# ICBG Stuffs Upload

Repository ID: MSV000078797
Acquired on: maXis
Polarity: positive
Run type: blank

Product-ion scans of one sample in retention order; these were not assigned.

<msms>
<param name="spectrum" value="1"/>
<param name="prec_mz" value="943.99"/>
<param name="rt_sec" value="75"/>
<mass_to_charge>135.00 205.13 298.10 323.19 401.19 404.12 407.00 533.01 617.97 660.66 686.99 706.31 757.03 943.98</mass_to_charge>
<ab>26.4 22.7 20.9 24.1 24.5 22.3 20.9 22.7 20.0 30.9 24.1 24.1 20.5 100.0</ab>
</msms>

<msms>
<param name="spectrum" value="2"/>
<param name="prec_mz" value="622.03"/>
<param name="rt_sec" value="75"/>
<mass_to_charge>113.01 118.72 202.99 221.06 257.02 274.93 309.92 391.18 411.98 434.80 446.75 457.85 524.91 622.03</mass_to_charge>
<ab>34.5 38.1 35.3 33.1 49.6 33.1 36.0 34.5 61.1 36.7 35.3 34.5 38.1 100.0</ab>
</msms>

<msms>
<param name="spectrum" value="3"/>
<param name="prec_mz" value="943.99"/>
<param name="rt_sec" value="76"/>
<mass_to_charge>279.92 357.86 367.88 371.91 498.64 658.87 748.71 760.34 789.98 806.62 881.98 882.99 903.00 943.99</mass_to_charge>
<ab>15.5 18.7 16.0 22.8 18.7 19.2 18.7 22.8 15.5 17.8 18.3 17.3 20.1 100.0</ab>
</msms>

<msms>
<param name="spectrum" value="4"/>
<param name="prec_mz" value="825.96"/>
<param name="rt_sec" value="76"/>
<mass_to_charge>123.94 172.00 175.99 193.98 236.96 264.89 357.91 359.89 469.91 518.00 581.94 597.09 790.99 825.96</mass_to_charge>
<ab>17.6 16.8 29.4 16.1 17.6 18.6 19.4 17.6 22.6 23.3 19.0 16.8 17.2 100.0</ab>
</msms>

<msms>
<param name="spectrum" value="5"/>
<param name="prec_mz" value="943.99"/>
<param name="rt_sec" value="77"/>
<mass_to_charge>59.00 59.18 163.03 288.02 348.48 368.48 386.49 431.92 435.98 443.01 516.49 545.95 547.08 943.99</mass_to_charge>
<ab>17.5 19.1 20.3 23.9 24.7 20.7 21.5 20.3 18.7 22.3 18.7 21.5 18.3 100.0</ab>
</msms>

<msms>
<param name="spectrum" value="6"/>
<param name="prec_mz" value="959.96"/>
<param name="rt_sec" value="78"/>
<mass_to_charge>45.93 147.78 314.36 321.93 507.51 559.89 677.97 717.59 733.17 767.90 768.71 797.65 826.01 957.98</mass_to_charge>
<ab>47.8 67.4 47.8 48.9 50.0 37.0 40.2 35.9 48.9 35.9 35.9 38.0 48.9 100.0</ab>
</msms>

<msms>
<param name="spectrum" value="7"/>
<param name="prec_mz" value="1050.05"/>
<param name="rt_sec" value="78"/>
<mass_to_charge>53.45 92.58 95.28 114.18 119.64 126.75 129.05 130.06 130.16 220.12 902.18 943.97 1005.98 1024.22</mass_to_charge>
<ab>8.4 6.7 7.8 7.0 8.0 8.0 100.0 14.1 10.9 7.0 8.1 7.7 9.7 7.4</ab>
</msms>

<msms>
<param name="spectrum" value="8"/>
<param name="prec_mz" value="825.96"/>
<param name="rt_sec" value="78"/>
<mass_to_charge>175.99 261.92 272.94 282.95 357.92 449.92 469.91 581.92 583.94 652.74 675.92 693.96 752.39 825.96</mass_to_charge>
<ab>17.9 24.1 19.8 19.8 19.1 22.6 28.0 28.8 18.3 20.6 20.6 21.4 21.4 100.0</ab>
</msms>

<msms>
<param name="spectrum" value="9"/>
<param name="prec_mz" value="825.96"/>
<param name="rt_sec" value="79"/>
<mass_to_charge>236.84 263.90 282.88 299.95 335.90 449.91 467.96 469.91 581.93 690.99 693.95 695.93 825.96 826.07</mass_to_charge>
<ab>15.3 18.0 15.9 22.3 17.7 27.8 15.9 21.1 53.5 16.2 20.8 15.9 100.0 27.2</ab>
</msms>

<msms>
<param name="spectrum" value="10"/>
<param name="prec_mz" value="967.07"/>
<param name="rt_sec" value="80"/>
<mass_to_charge>141.09 341.93 348.49 442.98 508.00 566.00 631.14 681.60 701.11 752.82 790.00 902.01 922.01 923.02</mass_to_charge>
<ab>36.5 34.6 33.6 41.1 40.2 44.8 36.5 47.7 47.7 35.5 32.7 31.8 100.0 39.3</ab>
</msms>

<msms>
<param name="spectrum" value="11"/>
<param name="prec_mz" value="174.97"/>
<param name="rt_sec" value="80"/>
<mass_to_charge>52.44 106.96 109.00 114.96 115.97 120.96 133.98 134.94 134.97 138.95 139.96 156.96 158.97 174.97</mass_to_charge>
<ab>38.7 36.8 34.2 36.8 34.2 34.2 37.4 54.2 32.3 87.7 36.1 100.0 37.4 94.8</ab>
</msms>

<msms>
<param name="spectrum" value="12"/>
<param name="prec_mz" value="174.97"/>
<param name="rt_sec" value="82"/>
<mass_to_charge>88.95 101.21 104.95 115.97 124.98 137.02 138.95 142.99 152.97 156.96 158.97 161.01 171.98 174.97</mass_to_charge>
<ab>22.9 24.8 22.4 27.6 25.2 27.6 80.4 52.3 29.4 100.0 30.8 26.6 23.8 58.4</ab>
</msms>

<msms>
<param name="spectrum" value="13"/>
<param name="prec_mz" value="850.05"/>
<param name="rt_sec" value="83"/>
<mass_to_charge>155.04 181.10 243.94 245.93 431.55 475.17 543.97 688.82 711.96 730.71 807.99 808.05 808.97 810.99</mass_to_charge>
<ab>18.7 23.7 22.7 19.2 20.7 23.2 19.2 28.3 21.7 23.7 100.0 22.2 22.2 20.7</ab>
</msms>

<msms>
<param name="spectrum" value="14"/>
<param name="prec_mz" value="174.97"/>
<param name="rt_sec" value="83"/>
<mass_to_charge>45.32 88.26 116.47 116.93 120.94 127.01 133.98 134.94 136.93 138.95 152.97 156.96 158.97 174.97</mass_to_charge>
<ab>24.6 23.7 25.9 25.9 32.3 23.7 26.3 36.2 32.8 66.0 44.0 90.1 45.7 100.0</ab>
</msms>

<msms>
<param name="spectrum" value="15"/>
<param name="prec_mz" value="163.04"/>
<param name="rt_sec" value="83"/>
<mass_to_charge>87.38 115.97 124.97 128.52 133.98 134.49 134.94 136.95 142.99 145.06 152.96 154.95 161.10 163.04</mass_to_charge>
<ab>22.2 39.3 100.0 35.9 39.3 16.2 29.9 35.0 45.3 44.4 26.5 41.0 44.4 29.9</ab>
</msms>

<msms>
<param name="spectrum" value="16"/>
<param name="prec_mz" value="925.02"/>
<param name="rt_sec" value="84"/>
<mass_to_charge>321.93 453.95 565.96 677.98 678.97 789.99 790.99 922.01 923.01</mass_to_charge>
<ab>3.0 4.1 5.4 8.1 3.7 10.8 5.7 100.0 29.2</ab>
</msms>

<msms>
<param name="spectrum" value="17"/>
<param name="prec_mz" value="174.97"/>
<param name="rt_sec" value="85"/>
<mass_to_charge>90.06 95.76 97.99 101.02 115.06 121.94 124.98 133.98 138.96 140.96 156.96 158.97 170.97 174.98</mass_to_charge>
<ab>17.7 18.8 19.5 21.2 19.1 18.1 18.8 55.3 100.0 18.4 53.6 31.4 18.1 57.0</ab>
</msms>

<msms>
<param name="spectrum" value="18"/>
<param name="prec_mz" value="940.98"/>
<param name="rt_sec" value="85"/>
<mass_to_charge>95.77 130.05 265.46 320.46 386.49 436.56 451.48 498.50 507.51 566.05 574.82 641.27 902.01 940.95</mass_to_charge>
<ab>97.1 46.7 73.3 40.9 55.2 52.4 100.0 41.9 39.0 41.9 40.0 39.0 64.7 50.5</ab>
</msms>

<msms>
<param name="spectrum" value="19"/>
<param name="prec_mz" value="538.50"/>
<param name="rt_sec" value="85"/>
<mass_to_charge>235.46 243.95 305.03 329.47 332.87 336.91 341.98 368.47 382.98 383.83 385.47 395.48 424.47 462.91</mass_to_charge>
<ab>41.4 37.1 40.5 48.3 39.7 40.5 48.3 100.0 45.7 39.7 69.9 49.1 40.5 42.3</ab>
</msms>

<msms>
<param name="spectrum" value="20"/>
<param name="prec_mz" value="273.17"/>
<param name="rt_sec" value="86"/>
<mass_to_charge>111.13 121.11 132.98 158.92 183.08 191.06 198.93 201.00 205.08 216.94 225.10 230.93 235.94 248.94</mass_to_charge>
<ab>53.3 49.5 50.5 46.7 57.1 47.6 83.8 59.0 47.6 100.0 49.5 46.7 46.7 46.7</ab>
</msms>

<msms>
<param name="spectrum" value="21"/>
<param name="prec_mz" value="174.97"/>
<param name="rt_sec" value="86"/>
<mass_to_charge>66.43 98.96 102.38 115.97 116.93 120.95 133.98 138.95 142.98 152.95 156.96 158.97 163.97 174.97</mass_to_charge>
<ab>16.3 16.6 21.2 21.2 33.5 19.2 17.3 61.2 36.2 23.4 29.0 25.1 21.5 100.0</ab>
</msms>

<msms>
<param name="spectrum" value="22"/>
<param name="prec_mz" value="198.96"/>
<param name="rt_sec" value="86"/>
<mass_to_charge>92.40 111.42 113.82 117.07 120.95 134.94 135.94 138.04 138.96 140.96 156.96 158.97 174.97 175.97</mass_to_charge>
<ab>47.2 46.2 45.3 58.5 75.5 49.0 49.0 59.4 76.4 88.7 67.9 81.2 100.0 60.4</ab>
</msms>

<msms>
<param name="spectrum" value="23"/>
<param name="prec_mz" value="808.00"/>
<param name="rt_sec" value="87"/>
<mass_to_charge>227.92 290.49 328.98 442.00 494.66 512.80 536.00 543.96 546.91 572.72 576.93 681.21 740.75 808.00</mass_to_charge>
<ab>38.3 46.8 45.8 34.0 34.0 35.1 51.1 35.1 54.2 47.9 57.5 34.0 42.6 100.0</ab>
</msms>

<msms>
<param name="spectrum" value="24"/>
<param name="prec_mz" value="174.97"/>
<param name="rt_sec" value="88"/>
<mass_to_charge>98.01 111.39 116.47 120.96 133.98 134.94 138.96 146.48 156.96 157.96 158.97 164.05 170.96 174.97</mass_to_charge>
<ab>23.2 23.5 25.9 40.9 24.3 38.2 88.4 22.8 100.0 33.2 62.5 25.5 34.0 46.3</ab>
</msms>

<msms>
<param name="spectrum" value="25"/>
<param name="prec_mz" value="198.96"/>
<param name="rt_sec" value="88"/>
<mass_to_charge>78.14 100.93 116.94 134.94 138.95 138.97 140.94 142.97 157.00 158.97 170.96 174.97 183.11 194.98</mass_to_charge>
<ab>40.6 37.4 39.8 100.0 38.2 52.8 47.1 38.2 44.7 55.3 43.1 55.3 37.4 35.8</ab>
</msms>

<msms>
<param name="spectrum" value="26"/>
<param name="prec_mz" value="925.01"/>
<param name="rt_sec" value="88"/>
<mass_to_charge>453.95 545.96 565.97 677.98 678.98 789.99 790.98 922.01 923.01</mass_to_charge>
<ab>5.8 4.0 5.4 10.2 3.7 14.5 4.3 100.0 33.7</ab>
</msms>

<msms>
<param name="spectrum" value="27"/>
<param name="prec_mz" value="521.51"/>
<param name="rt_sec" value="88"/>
<mass_to_charge>219.07 235.47 238.97 270.87 339.47 339.94 348.49 348.98 368.89 386.49 395.49 395.98 454.88 478.38</mass_to_charge>
<ab>37.7 36.4 64.3 35.8 87.4 60.9 100.0 37.7 40.4 47.0 36.4 36.4 37.1 39.7</ab>
</msms>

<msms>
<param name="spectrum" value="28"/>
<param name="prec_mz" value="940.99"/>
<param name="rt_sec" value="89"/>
<mass_to_charge>329.48 339.48 368.46 395.98 442.48 498.50 507.50 579.27 610.22 638.32 712.23 766.18 766.69 902.00</mass_to_charge>
<ab>66.2 100.0 63.4 74.7 69.0 59.1 60.5 62.0 64.8 54.9 90.1 53.5 59.1 63.4</ab>
</msms>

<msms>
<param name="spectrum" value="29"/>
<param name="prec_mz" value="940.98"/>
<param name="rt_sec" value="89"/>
<mass_to_charge>150.97 339.48 339.94 348.48 386.46 395.48 435.48 442.50 451.58 484.53 499.01 508.00 824.41 940.93</mass_to_charge>
<ab>78.8 83.3 62.1 69.7 93.9 92.4 65.1 69.7 72.7 65.1 100.0 69.7 84.9 71.2</ab>
</msms>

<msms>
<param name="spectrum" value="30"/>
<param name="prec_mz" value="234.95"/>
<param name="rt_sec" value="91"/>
<mass_to_charge>64.49 86.89 115.05 124.02 142.99 150.96 168.93 170.96 184.15 192.44 196.92 200.93 216.94 234.95</mass_to_charge>
<ab>37.5 32.9 44.1 32.9 42.1 36.8 47.4 32.9 34.9 34.9 35.5 53.3 73.0 100.0</ab>
</msms>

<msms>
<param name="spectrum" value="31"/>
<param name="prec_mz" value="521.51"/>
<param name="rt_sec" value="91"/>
<mass_to_charge>151.91 219.07 232.92 265.19 274.45 316.05 354.95 357.50 358.45 359.83 395.47 416.81 421.47 464.88</mass_to_charge>
<ab>63.5 82.4 65.9 61.2 70.6 67.0 65.9 63.5 65.9 71.8 62.4 62.4 84.7 100.0</ab>
</msms>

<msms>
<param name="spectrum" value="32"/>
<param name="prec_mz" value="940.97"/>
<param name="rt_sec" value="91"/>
<mass_to_charge>329.47 395.49 424.46 424.97 451.48 451.99 480.47 507.50 609.73 621.95 676.00 789.99 902.05 902.09</mass_to_charge>
<ab>55.1 82.0 66.7 70.5 100.0 70.5 75.6 62.8 66.7 55.1 53.9 64.1 56.4 52.6</ab>
</msms>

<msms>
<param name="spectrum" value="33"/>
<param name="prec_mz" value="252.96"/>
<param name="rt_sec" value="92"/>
<mass_to_charge>46.03 134.94 156.98 164.46 180.92 183.77 198.93 202.93 216.94 216.97 234.95 235.95 236.95 252.95</mass_to_charge>
<ab>13.5 24.4 13.7 16.8 36.3 14.2 23.9 12.1 13.7 12.6 100.0 13.5 13.3 20.4</ab>
</msms>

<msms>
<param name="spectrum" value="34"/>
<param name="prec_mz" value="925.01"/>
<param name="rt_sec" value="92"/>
<mass_to_charge>321.93 565.96 677.97 678.97 789.98 922.01 923.01</mass_to_charge>
<ab>3.5 7.4 13.4 3.1 10.1 100.0 42.5</ab>
</msms>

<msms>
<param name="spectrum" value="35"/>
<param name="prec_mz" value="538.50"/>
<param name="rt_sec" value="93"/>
<mass_to_charge>53.33 186.98 222.28 312.46 321.47 330.98 339.48 354.88 386.98 394.91 395.48 424.48 451.49 454.96</mass_to_charge>
<ab>64.9 64.9 62.4 71.4 61.0 63.6 100.0 59.7 74.0 61.0 62.4 80.5 64.9 66.2</ab>
</msms>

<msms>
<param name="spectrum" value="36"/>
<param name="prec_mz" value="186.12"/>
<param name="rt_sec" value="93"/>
<mass_to_charge>58.87 98.97 111.05 115.97 117.09 117.47 124.97 133.98 134.48 136.94 142.98 148.94 152.95 170.96</mass_to_charge>
<ab>33.3 52.3 35.3 39.2 29.4 37.9 100.0 68.0 34.0 34.0 28.8 35.3 31.4 34.6</ab>
</msms>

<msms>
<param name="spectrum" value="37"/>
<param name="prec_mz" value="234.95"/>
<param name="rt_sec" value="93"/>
<mass_to_charge>111.08 133.98 152.95 155.91 168.93 169.02 176.94 180.91 181.05 188.94 195.01 198.92 208.90 216.94</mass_to_charge>
<ab>45.1 54.0 47.8 50.4 51.3 44.2 53.1 46.0 47.8 51.3 46.0 100.0 44.2 47.8</ab>
</msms>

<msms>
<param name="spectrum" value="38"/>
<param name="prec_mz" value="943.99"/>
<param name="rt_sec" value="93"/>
<mass_to_charge>65.08 145.14 175.99 265.46 291.47 345.95 432.47 435.48 437.55 499.00 517.50 703.03 902.01 944.00</mass_to_charge>
<ab>27.7 27.2 25.1 25.5 23.0 21.3 24.7 23.0 25.1 25.5 24.7 23.8 29.4 100.0</ab>
</msms>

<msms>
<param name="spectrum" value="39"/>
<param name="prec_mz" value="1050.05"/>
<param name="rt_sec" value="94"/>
<mass_to_charge>52.45 58.79 63.54 79.41 120.29 123.84 129.05 130.06 130.16 131.15 132.06 233.08 567.04 705.73</mass_to_charge>
<ab>7.7 7.5 8.3 9.0 8.3 8.3 100.0 16.1 8.0 7.2 6.8 7.5 7.5 8.6</ab>
</msms>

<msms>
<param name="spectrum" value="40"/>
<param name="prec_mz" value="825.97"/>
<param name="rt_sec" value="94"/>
<mass_to_charge>155.00 243.65 247.89 337.91 350.38 360.92 451.90 469.91 537.01 578.75 740.81 780.21 797.31 825.97</mass_to_charge>
<ab>9.6 9.0 10.0 16.6 9.6 9.2 15.7 11.7 9.2 10.0 9.8 12.5 9.4 100.0</ab>
</msms>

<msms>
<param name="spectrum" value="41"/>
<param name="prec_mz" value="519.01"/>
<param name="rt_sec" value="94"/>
<mass_to_charge>77.56 190.95 282.49 303.33 312.45 321.93 329.49 341.23 366.97 377.89 424.97 431.95 460.50 470.95</mass_to_charge>
<ab>67.1 65.9 76.8 90.2 58.5 95.1 59.8 64.6 69.5 61.0 68.3 100.0 61.0 61.0</ab>
</msms>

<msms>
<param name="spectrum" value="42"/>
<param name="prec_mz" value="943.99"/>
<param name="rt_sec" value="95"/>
<mass_to_charge>90.34 277.92 282.46 283.23 405.86 447.63 452.00 498.49 498.98 678.00 789.99 943.99 944.10 944.15</mass_to_charge>
<ab>18.2 18.9 16.7 16.4 17.1 19.9 23.5 18.9 17.8 28.8 18.5 100.0 45.6 17.1</ab>
</msms>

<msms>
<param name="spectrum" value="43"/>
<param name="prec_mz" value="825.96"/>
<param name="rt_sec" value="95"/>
<mass_to_charge>247.95 265.91 317.93 425.28 451.91 470.90 581.94 583.91 583.96 689.67 693.95 695.93 789.97 825.96</mass_to_charge>
<ab>12.0 11.6 11.6 10.4 10.7 11.1 16.2 11.1 10.4 11.1 31.6 16.9 10.7 100.0</ab>
</msms>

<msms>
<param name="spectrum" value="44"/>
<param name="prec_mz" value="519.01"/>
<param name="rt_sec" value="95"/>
<mass_to_charge>76.66 95.01 152.00 168.98 185.10 247.93 264.47 273.04 293.17 303.19 321.47 342.92 348.47 433.95</mass_to_charge>
<ab>71.5 46.6 51.7 62.9 49.1 43.1 44.8 56.0 43.1 52.6 55.1 46.6 100.0 70.7</ab>
</msms>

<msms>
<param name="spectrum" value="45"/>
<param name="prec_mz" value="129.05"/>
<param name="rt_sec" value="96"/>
<mass_to_charge>118.96</mass_to_charge>
<ab>100.0</ab>
</msms>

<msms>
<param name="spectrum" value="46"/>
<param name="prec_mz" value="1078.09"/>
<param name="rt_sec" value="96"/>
<mass_to_charge>94.80 97.82 102.71 114.19 119.08 137.50 157.08 158.05 158.09 176.97 626.44 754.74 756.96 834.21</mass_to_charge>
<ab>12.4 10.6 11.9 10.6 13.3 9.9 100.0 10.3 11.2 11.5 10.6 10.8 10.8 11.7</ab>
</msms>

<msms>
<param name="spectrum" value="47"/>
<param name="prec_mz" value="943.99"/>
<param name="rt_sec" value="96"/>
<mass_to_charge>170.97 339.48 395.47 404.48 413.91 424.49 442.62 447.25 507.49 679.97 714.70 789.99 902.02 943.99</mass_to_charge>
<ab>18.4 18.4 19.1 19.1 19.1 17.0 18.4 20.8 18.4 17.3 21.6 17.7 22.3 100.0</ab>
</msms>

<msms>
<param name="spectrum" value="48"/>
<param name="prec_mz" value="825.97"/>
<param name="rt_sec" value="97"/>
<mass_to_charge>45.12 265.90 337.88 337.92 405.90 451.95 469.91 470.90 483.93 582.91 583.93 693.94 695.93 825.97</mass_to_charge>
<ab>14.9 20.4 13.6 14.1 14.9 15.1 16.1 14.1 14.1 13.6 16.9 29.5 18.9 100.0</ab>
</msms>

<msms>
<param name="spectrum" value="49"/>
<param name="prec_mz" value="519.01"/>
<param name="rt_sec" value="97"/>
<mass_to_charge>94.44 123.13 191.02 236.99 244.72 276.37 321.47 321.93 339.90 348.46 384.87 417.48 418.92 453.96</mass_to_charge>
<ab>31.2 31.8 33.5 31.8 29.4 32.9 33.5 100.0 54.7 35.9 35.9 38.2 36.5 37.1</ab>
</msms>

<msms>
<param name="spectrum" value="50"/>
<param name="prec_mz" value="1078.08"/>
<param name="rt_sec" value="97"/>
<mass_to_charge>45.38 49.97 52.39 66.00 81.40 84.43 123.42 155.06 156.07 157.01 157.08 158.10 622.74 790.02</mass_to_charge>
<ab>8.1 8.1 10.8 7.8 9.4 7.3 11.1 7.6 8.4 7.6 100.0 7.6 10.1 9.4</ab>
</msms>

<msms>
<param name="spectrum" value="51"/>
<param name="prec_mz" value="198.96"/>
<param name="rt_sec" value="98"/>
<mass_to_charge>62.94 108.61 109.09 110.58 122.95 139.97 155.93 156.97 170.96 174.97 176.98 177.21 192.98 194.99</mass_to_charge>
<ab>28.1 28.8 34.6 41.2 66.0 32.0 37.9 56.9 72.6 100.0 71.9 32.0 29.4 32.0</ab>
</msms>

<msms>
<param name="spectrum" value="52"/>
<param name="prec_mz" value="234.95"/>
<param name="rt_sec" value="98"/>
<mass_to_charge>64.92 93.41 109.31 117.01 124.97 135.94 161.71 168.93 180.92 198.92 199.96 200.93 216.94 234.95</mass_to_charge>
<ab>23.7 26.3 27.7 25.0 28.1 25.0 29.0 36.6 35.7 33.9 28.1 24.5 33.9 100.0</ab>
</msms>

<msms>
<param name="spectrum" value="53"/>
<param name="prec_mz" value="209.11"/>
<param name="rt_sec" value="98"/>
<mass_to_charge>53.01 73.92 105.07 106.97 122.68 124.97 133.98 140.96 142.99 156.97 160.60 176.98 183.95 193.51</mass_to_charge>
<ab>29.7 31.6 27.7 28.4 26.4 31.0 61.9 100.0 43.9 27.7 26.4 26.4 39.4 26.4</ab>
</msms>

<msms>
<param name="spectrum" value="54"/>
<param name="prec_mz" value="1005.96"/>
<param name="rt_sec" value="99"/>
<mass_to_charge>248.99 526.50 559.57 566.93 678.95 756.68 769.19 799.68 862.05 902.99 921.97 943.98 990.00 1005.97</mass_to_charge>
<ab>40.3 47.1 33.6 37.8 40.3 42.0 33.6 31.1 47.1 32.8 30.2 67.2 37.8 100.0</ab>
</msms>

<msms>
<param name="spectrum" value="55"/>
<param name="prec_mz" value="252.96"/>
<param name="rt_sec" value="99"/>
<mass_to_charge>59.95 101.15 115.06 156.92 156.97 183.91 197.04 198.93 199.94 216.94 234.95 235.95 236.94 252.96</mass_to_charge>
<ab>9.0 9.5 9.5 8.2 8.5 13.0 8.8 33.4 8.5 26.8 100.0 11.3 20.6 16.0</ab>
</msms>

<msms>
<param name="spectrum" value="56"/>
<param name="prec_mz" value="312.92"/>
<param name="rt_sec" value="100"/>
<mass_to_charge>69.28 115.00 213.43 221.94 232.49 234.96 249.90 259.89 261.42 270.42 276.91 278.90 294.92 312.93</mass_to_charge>
<ab>33.6 33.6 35.7 35.0 40.7 37.1 35.0 36.4 39.3 37.1 100.0 39.3 70.0 54.3</ab>
</msms>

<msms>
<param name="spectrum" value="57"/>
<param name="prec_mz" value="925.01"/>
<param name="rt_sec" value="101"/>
<mass_to_charge>321.93 341.93 433.95 453.95 565.96 657.96 677.97 678.97 789.99 790.99 922.01 923.01</mass_to_charge>
<ab>4.9 3.1 3.4 4.7 6.1 3.2 11.0 4.7 17.0 4.3 100.0 39.7</ab>
</msms>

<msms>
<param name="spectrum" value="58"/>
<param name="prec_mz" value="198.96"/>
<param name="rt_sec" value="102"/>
<mass_to_charge>66.07 101.37 101.52 102.93 115.97 120.95 122.95 138.96 149.00 158.97 170.97 174.98 176.98 193.00</mass_to_charge>
<ab>22.6 25.6 29.1 23.1 23.1 40.6 33.3 57.7 23.1 53.0 38.0 48.3 100.0 24.4</ab>
</msms>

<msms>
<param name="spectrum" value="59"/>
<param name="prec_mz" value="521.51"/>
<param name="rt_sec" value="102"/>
<mass_to_charge>50.97 96.55 166.03 250.91 253.46 269.89 274.88 310.42 312.47 339.47 348.48 359.68 428.88 433.93</mass_to_charge>
<ab>38.2 37.5 41.2 43.4 38.2 41.2 44.8 40.4 61.8 65.4 58.1 49.3 41.2 100.0</ab>
</msms>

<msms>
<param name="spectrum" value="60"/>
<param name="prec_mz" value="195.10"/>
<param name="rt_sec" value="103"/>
<mass_to_charge>58.91 59.48 111.12 135.05 136.94 138.96 147.99 156.97 163.04 174.97 176.90 176.99 187.06 194.99</mass_to_charge>
<ab>55.6 58.9 47.8 58.9 60.0 47.8 53.3 100.0 50.0 96.7 52.2 56.7 54.4 51.1</ab>
</msms>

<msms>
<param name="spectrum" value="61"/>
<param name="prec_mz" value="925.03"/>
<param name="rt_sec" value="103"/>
<mass_to_charge>453.95 565.96 677.98 789.99 790.99 922.01 923.01</mass_to_charge>
<ab>3.4 4.0 11.1 16.0 3.5 100.0 38.6</ab>
</msms>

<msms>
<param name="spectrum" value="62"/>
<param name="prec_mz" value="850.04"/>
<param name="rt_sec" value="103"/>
<mass_to_charge>235.77 245.95 247.92 297.93 331.15 432.92 543.95 566.90 574.86 675.96 694.99 701.39 808.01 809.14</mass_to_charge>
<ab>26.7 24.0 30.1 32.9 24.7 33.6 22.6 36.3 24.7 24.0 25.3 34.9 100.0 27.4</ab>
</msms>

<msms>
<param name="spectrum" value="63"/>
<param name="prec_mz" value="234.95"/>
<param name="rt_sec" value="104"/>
<mass_to_charge>62.71 68.42 158.97 174.98 176.89 177.31 182.14 182.94 185.92 191.94 198.93 216.94 218.92 231.94</mass_to_charge>
<ab>42.1 42.1 38.1 76.2 50.8 39.7 45.2 39.7 41.3 44.4 54.8 100.0 40.5 38.9</ab>
</msms>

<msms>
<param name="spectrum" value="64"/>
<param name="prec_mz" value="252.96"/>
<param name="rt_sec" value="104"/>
<mass_to_charge>63.61 69.88 121.11 134.95 135.16 136.96 144.02 174.99 180.92 198.93 216.94 234.95 235.96 252.95</mass_to_charge>
<ab>21.0 21.0 22.9 22.1 22.1 22.1 24.4 30.2 25.2 36.6 74.0 100.0 22.5 59.5</ab>
</msms>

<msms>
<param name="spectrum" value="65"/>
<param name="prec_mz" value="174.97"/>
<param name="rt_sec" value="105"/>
<mass_to_charge>65.45 97.96 100.96 116.93 122.95 124.97 128.06 133.98 135.98 138.95 152.95 156.96 170.96 174.97</mass_to_charge>
<ab>23.3 16.7 18.4 22.2 22.2 17.3 19.0 17.9 17.3 51.9 19.3 43.5 17.6 100.0</ab>
</msms>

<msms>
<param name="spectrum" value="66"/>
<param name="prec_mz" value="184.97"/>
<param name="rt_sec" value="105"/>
<mass_to_charge>69.56 91.69 98.45 122.97 124.98 133.98 134.48 135.48 138.93 138.95 142.98 174.98 175.98 176.99</mass_to_charge>
<ab>49.0 50.9 46.2 52.8 47.2 46.2 54.7 41.5 42.5 76.4 100.0 41.5 47.2 44.3</ab>
</msms>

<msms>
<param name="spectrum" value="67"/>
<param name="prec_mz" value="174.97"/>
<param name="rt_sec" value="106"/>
<mass_to_charge>91.41 97.90 106.96 114.02 116.93 122.95 130.00 138.95 140.96 143.98 152.95 156.96 157.97 174.97</mass_to_charge>
<ab>23.3 25.6 26.9 24.2 24.2 41.3 26.5 79.4 42.2 24.7 23.3 100.0 26.5 77.1</ab>
</msms>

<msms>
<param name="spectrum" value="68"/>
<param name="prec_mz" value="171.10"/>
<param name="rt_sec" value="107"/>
<mass_to_charge>70.64 98.00 101.19 116.82 116.93 125.47 127.04 134.81 134.94 134.96 135.98 152.95 163.04 170.97</mass_to_charge>
<ab>26.6 26.6 22.4 34.3 35.7 23.8 34.3 28.0 100.0 26.6 24.5 28.7 37.1 24.5</ab>
</msms>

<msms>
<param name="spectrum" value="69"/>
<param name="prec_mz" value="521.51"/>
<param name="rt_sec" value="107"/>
<mass_to_charge>90.82 114.75 123.12 127.04 229.07 235.48 278.03 330.98 339.95 340.05 368.49 399.38 443.52 453.94</mass_to_charge>
<ab>77.4 73.2 73.2 73.2 74.7 85.9 90.1 90.1 78.9 80.3 76.1 78.9 76.1 100.0</ab>
</msms>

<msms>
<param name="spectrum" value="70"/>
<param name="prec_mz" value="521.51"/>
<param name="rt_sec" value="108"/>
<mass_to_charge>150.97 249.00 256.97 292.47 309.71 320.52 321.92 330.89 339.47 368.47 404.48 434.51 454.93 456.86</mass_to_charge>
<ab>62.5 91.3 73.7 65.0 60.0 76.3 63.8 66.3 100.0 62.5 71.2 60.0 70.0 62.5</ab>
</msms>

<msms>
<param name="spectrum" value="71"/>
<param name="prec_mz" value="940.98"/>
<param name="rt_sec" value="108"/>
<mass_to_charge>95.54 274.46 308.45 339.48 368.48 396.51 424.98 442.47 451.49 451.54 619.00 749.02 790.04 845.95</mass_to_charge>
<ab>61.5 63.1 69.2 90.8 63.1 69.2 69.2 70.8 78.5 100.0 67.7 70.8 75.4 83.1</ab>
</msms>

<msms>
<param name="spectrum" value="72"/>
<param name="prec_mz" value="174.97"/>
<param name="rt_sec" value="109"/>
<mass_to_charge>94.51 108.99 116.48 120.95 124.98 134.94 138.95 142.98 145.98 152.95 156.96 157.98 158.97 174.97</mass_to_charge>
<ab>19.1 18.4 21.5 29.9 19.4 24.3 59.4 26.4 19.4 29.2 30.2 25.3 46.5 100.0</ab>
</msms>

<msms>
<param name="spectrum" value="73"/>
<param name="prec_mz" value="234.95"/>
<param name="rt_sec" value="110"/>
<mass_to_charge>68.77 110.73 150.91 152.96 163.03 164.13 170.47 177.92 178.92 180.92 198.93 198.97 210.95 234.95</mass_to_charge>
<ab>27.9 33.1 26.7 29.7 41.3 32.6 30.2 33.1 26.7 29.7 57.0 31.4 30.2 100.0</ab>
</msms>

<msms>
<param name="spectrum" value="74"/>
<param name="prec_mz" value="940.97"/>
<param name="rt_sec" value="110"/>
<mass_to_charge>166.03 321.47 339.48 432.98 451.49 452.00 480.48 480.52 525.23 545.70 547.96 657.94 902.04 940.97</mass_to_charge>
<ab>73.2 82.1 75.0 76.8 89.3 80.4 78.6 75.0 96.4 100.0 67.9 87.5 67.9 67.9</ab>
</msms>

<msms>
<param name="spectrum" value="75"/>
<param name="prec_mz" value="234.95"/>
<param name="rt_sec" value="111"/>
<mass_to_charge>97.96 115.06 115.97 165.91 179.11 180.92 198.94 199.92 210.92 212.96 216.94 218.93 232.85 234.95</mass_to_charge>
<ab>15.8 16.1 20.7 16.1 18.2 35.0 22.8 22.2 17.6 18.2 18.2 19.8 15.8 100.0</ab>
</msms>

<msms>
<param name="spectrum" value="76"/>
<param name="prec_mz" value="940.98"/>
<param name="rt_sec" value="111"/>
<mass_to_charge>48.68 339.48 348.49 389.90 395.49 424.47 424.53 443.87 451.49 460.49 498.49 507.51 621.39 622.92</mass_to_charge>
<ab>59.5 69.0 53.6 60.7 69.0 63.1 56.0 63.1 97.6 67.9 100.0 59.5 57.1 53.6</ab>
</msms>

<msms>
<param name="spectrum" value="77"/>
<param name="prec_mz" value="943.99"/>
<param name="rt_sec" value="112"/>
<mass_to_charge>202.59 256.46 312.46 348.47 367.49 368.47 424.46 451.48 460.49 480.49 498.50 657.97 824.61 943.99</mass_to_charge>
<ab>28.9 20.7 24.4 24.8 22.4 48.8 27.2 25.2 24.4 26.4 35.4 35.8 22.8 100.0</ab>
</msms>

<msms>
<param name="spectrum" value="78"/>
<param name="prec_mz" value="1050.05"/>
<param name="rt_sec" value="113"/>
<mass_to_charge>67.88 78.91 109.50 127.07 129.05 130.16 132.90 133.04 341.84 562.79 656.76 740.71 943.96 1005.76</mass_to_charge>
<ab>7.8 10.5 11.4 9.4 100.0 9.6 9.8 10.7 8.9 7.8 11.4 8.3 8.3 10.3</ab>
</msms>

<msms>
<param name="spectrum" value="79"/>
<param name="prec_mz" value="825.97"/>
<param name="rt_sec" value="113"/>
<mass_to_charge>82.95 282.90 299.93 335.91 357.90 427.93 469.91 581.93 581.98 583.92 584.05 695.95 823.76 825.96</mass_to_charge>
<ab>14.6 13.0 15.5 14.9 20.8 14.4 27.1 26.5 17.7 15.5 19.2 22.0 14.4 100.0</ab>
</msms>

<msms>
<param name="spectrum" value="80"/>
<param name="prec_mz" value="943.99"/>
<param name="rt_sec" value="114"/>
<mass_to_charge>321.92 339.47 377.48 395.49 424.48 501.95 565.85 565.96 657.96 677.95 789.98 821.62 902.03 943.99</mass_to_charge>
<ab>23.8 41.0 19.2 37.9 27.2 20.7 25.3 18.8 24.5 19.5 23.4 21.1 20.7 100.0</ab>
</msms>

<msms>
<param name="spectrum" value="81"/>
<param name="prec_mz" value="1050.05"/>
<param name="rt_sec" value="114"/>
<mass_to_charge>58.10 72.73 108.80 113.49 129.05 130.06 130.97 377.89 780.78 802.58 804.65 920.17 944.00 1005.98</mass_to_charge>
<ab>6.6 10.5 6.9 8.0 100.0 24.0 7.8 6.8 11.2 7.1 11.4 8.5 7.8 7.8</ab>
</msms>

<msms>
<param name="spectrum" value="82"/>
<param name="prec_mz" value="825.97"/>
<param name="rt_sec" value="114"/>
<mass_to_charge>189.81 217.19 246.92 270.95 284.89 294.91 339.91 357.91 469.95 559.49 583.92 693.95 695.96 825.96</mass_to_charge>
<ab>10.8 6.7 7.4 7.3 6.7 8.2 7.7 9.1 7.7 7.6 10.4 9.7 9.5 100.0</ab>
</msms>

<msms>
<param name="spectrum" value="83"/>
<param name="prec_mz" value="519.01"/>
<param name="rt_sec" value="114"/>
<mass_to_charge>246.92 247.93 312.45 321.47 321.92 330.96 339.48 341.93 348.49 368.47 404.49 406.83 425.48 440.34</mass_to_charge>
<ab>59.6 59.6 55.3 63.8 79.8 54.2 98.9 100.0 87.3 66.0 66.0 55.3 61.7 55.3</ab>
</msms>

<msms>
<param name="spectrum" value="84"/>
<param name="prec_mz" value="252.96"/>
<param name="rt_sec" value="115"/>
<mass_to_charge>84.33 117.08 120.96 180.92 198.89 198.93 208.43 208.92 211.43 216.94 234.95 236.95 252.97 252.97</mass_to_charge>
<ab>18.9 17.6 17.6 23.7 18.9 24.4 20.5 26.9 19.6 34.0 100.0 32.4 32.4 38.1</ab>
</msms>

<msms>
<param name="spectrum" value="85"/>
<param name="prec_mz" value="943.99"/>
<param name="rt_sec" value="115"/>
<mass_to_charge>255.45 288.64 339.60 368.49 395.47 433.95 442.49 451.48 480.47 507.52 545.97 718.65 790.14 943.99</mass_to_charge>
<ab>13.2 13.2 13.2 16.8 14.2 19.7 24.4 23.8 16.3 13.7 16.6 14.5 14.2 100.0</ab>
</msms>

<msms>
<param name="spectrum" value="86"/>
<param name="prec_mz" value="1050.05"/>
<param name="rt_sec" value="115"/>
<mass_to_charge>45.65 62.02 65.78 66.81 79.65 100.14 111.12 123.40 129.05 130.06 149.06 571.06 675.94 1005.96</mass_to_charge>
<ab>11.2 13.2 10.9 13.7 11.4 10.2 10.2 9.9 100.0 19.7 9.7 10.9 9.9 13.2</ab>
</msms>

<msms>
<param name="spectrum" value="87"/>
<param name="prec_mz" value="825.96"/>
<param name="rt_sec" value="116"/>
<mass_to_charge>113.26 167.94 185.90 248.89 433.95 462.96 522.75 554.78 578.98 624.77 693.93 695.92 695.95 825.96</mass_to_charge>
<ab>15.0 14.0 17.7 13.5 18.7 14.2 14.8 15.0 12.9 13.2 28.2 20.6 21.4 100.0</ab>
</msms>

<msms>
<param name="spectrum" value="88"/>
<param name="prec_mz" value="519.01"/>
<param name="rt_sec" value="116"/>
<mass_to_charge>145.01 147.58 250.91 326.31 330.49 348.49 386.48 395.47 395.50 396.79 413.95 418.80 451.47 502.81</mass_to_charge>
<ab>72.1 70.6 80.9 70.6 72.1 73.5 86.8 79.4 70.6 77.9 98.5 100.0 79.4 72.1</ab>
</msms>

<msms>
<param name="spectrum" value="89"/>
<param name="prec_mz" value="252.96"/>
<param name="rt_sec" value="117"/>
<mass_to_charge>45.16 47.55 138.97 157.00 198.93 199.93 213.30 216.94 234.95 235.17 236.95 250.97 251.12 252.95</mass_to_charge>
<ab>18.1 18.4 19.1 19.4 20.4 43.8 18.4 70.4 100.0 20.1 20.1 18.4 21.1 39.8</ab>
</msms>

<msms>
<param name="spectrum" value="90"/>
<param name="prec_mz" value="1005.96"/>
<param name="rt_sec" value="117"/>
<mass_to_charge>84.91 171.10 191.36 227.90 377.89 441.58 453.93 507.93 528.49 657.97 865.67 902.02 944.04 1005.96</mass_to_charge>
<ab>25.3 24.7 35.3 28.2 25.3 26.5 25.3 26.5 26.5 24.7 25.3 28.8 33.5 100.0</ab>
</msms>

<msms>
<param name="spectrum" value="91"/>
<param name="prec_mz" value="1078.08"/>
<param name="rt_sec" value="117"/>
<mass_to_charge>102.22 105.78 132.42 132.61 135.01 155.05 156.06 157.05 157.08 161.03 176.97 581.31 902.97 1052.71</mass_to_charge>
<ab>17.0 22.5 16.2 21.8 15.9 19.6 18.1 17.0 100.0 18.1 17.7 17.0 16.6 17.3</ab>
</msms>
